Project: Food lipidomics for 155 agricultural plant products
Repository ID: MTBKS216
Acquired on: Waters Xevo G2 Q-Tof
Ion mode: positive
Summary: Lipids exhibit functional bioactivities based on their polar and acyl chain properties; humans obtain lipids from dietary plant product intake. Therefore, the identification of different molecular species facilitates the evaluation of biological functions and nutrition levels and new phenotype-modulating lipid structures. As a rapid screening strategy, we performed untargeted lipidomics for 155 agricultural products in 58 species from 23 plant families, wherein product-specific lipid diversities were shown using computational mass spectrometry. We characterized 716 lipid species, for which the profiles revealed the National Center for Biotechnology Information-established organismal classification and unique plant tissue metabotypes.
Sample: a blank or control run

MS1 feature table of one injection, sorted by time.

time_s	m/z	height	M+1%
514	167.041	2.2e2	-
514	139.120	1.5e2	-
514	169.136	2.5e2	-
514	688.477	1.9e2	-
514	878.797	1.6e2	-
515	207.166	2.4e2	-
515	171.108	2.1e2	-
515	158.161	1.7e2	-
515	838.769	2.2e2	-
515	279.100	1.8e2	-
515	427.380	2.1e2	-
515	874.784	1.9e2	-
516	900.780	3.5e2	-
516	714.504	2.4e2	-
516	690.490	1.7e2	-
516	228.199	1.6e2	-
516	129.110	2.6e2	-
516	209.082	2.2e2	-
516	865.787	2.0e2	-
517	825.756	3.9e2	-
517	863.776	2.1e2	-
517	824.774	4.8e2	-
517	862.789	4.6e2	-
517	169.082	2.8e2	-
517	207.159	2.5e2	-
517	234.056	1.4e2	-
517	139.049	1.3e2	-
517	690.513	3.7e2	-
517	875.780	2.1e2	-
518	279.160	4.7e2	-
518	241.208	2.8e2	-
518	191.068	2.2e2	-
518	207.164	1.7e2	-
518	450.356	1.3e2	-
518	864.778	4.4e2	-
518	199.169	2.4e2	-
518	169.139	2.1e2	-
518	185.117	2.0e2	-
519	863.770	4.4e2	-
519	131.037	2.1e2	-
